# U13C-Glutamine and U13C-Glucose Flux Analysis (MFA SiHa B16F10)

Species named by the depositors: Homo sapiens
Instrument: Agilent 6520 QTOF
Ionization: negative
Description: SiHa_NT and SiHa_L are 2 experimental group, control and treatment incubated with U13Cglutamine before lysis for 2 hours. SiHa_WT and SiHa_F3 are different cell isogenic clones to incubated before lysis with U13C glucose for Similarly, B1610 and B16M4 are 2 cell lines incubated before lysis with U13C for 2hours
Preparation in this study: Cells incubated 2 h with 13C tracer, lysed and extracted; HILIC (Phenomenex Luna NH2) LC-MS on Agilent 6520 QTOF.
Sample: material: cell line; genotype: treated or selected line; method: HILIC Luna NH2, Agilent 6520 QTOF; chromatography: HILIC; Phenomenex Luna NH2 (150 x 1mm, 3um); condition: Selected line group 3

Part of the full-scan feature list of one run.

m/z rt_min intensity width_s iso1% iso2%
194.933 33.19 2.5e3 16 - -
465.150 33.19 1.5e3 13 38 -
873.651 33.24 1.6e3 183 - -
249.031 33.25 2.4e3 8 - -
233.924 33.25 1.8e3 73 - -
234.921 33.27 1.2e3 10 - -
742.540 33.37 1.5e3 59 - -
261.058 33.37 1.3e3 24 - -
254.905 33.40 1.1e3 104 - -
249.034 33.42 2.2e3 6 - -
194.936 33.42 2.1e3 13 - -
755.576 33.42 1.8e3 130 - -
334.143 33.45 1.1e3 41 - -
465.163 33.49 1.4e3 33 - -
257.923 33.50 1.3e3 17 - -
702.517 33.52 1.3e3 74 - -
249.031 33.55 2.4e3 5 - -
288.910 33.55 1.5e3 126 - -
465.152 33.55 1.4e3 6 - -
332.272 33.55 1.2e3 7 - -
370.868 33.55 1.1e3 115 - -
820.574 33.55 1.1e3 10 - -
177.040 33.57 2.2e3 81 - -
120.036 33.57 1.5e3 20 - -
518.852 33.57 1.1e3 9 - -
211.075 33.60 2.2e3 6 - -
249.026 33.60 2.2e3 24 - -
293.891 33.60 1.3e3 76 - -
283.266 33.62 2.1e3 10 - -
274.880 33.62 1.6e3 66 - -
754.573 33.69 3.3e3 144 - -
389.308 33.69 1.5e3 91 - -
137.937 33.69 1.1e3 13 - -
272.881 33.72 1.1e3 17 - -
294.890 33.72 1.1e3 59 - -
211.078 33.75 1.8e3 18 - -
264.007 33.75 1.2e3 34 - -
171.139 33.75 1.1e3 44 - -
194.938 33.79 2.3e3 14 - -
235.180 33.80 1.3e3 47 - -
291.098 33.82 1.1e3 38 - -
325.031 33.94 2.0e3 74 - -
702.519 33.95 1.2e3 5 - -
259.922 33.99 1.3e3 23 - -
194.933 34.00 2.6e3 10 - -
249.031 34.04 2.5e3 35 - -
157.123 34.05 1.6e3 258 - -
272.100 34.05 1.1e3 7 - -
699.498 34.12 1.5e3 9 - -
465.166 34.14 1.5e3 10 - -
214.914 34.14 1.2e3 11 - -
274.883 34.14 1.2e3 9 - -
291.098 34.15 1.1e3 16 - -
312.985 34.20 1.1e3 57 - -
235.183 34.24 1.1e3 11 - -
194.935 34.25 2.2e3 26 - -
312.908 34.25 1.5e3 9 - -
334.143 34.25 1.1e3 36 - -
380.905 34.30 1.4e3 105 - -
259.919 34.30 1.1e3 9 - -
370.869 34.30 1.1e3 8 - -
174.057 34.34 1.4e3 11 - -
270.880 34.37 1.6e3 21 - -
211.078 34.38 1.6e3 7 - -
192.069 34.47 1.1e3 37 - -
844.612 34.50 1.2e3 29 - -
270.882 34.68 1.8e3 7 - -
194.904 34.70 1.5e3 6 - -
211.076 34.72 2.0e3 68 - -
194.935 34.78 2.3e3 10 - -
288.909 34.78 1.3e3 26 24 -
465.160 34.80 1.3e3 11 - -
291.101 34.87 1.2e3 45 - -
289.061 34.90 2.2e3 20 - -
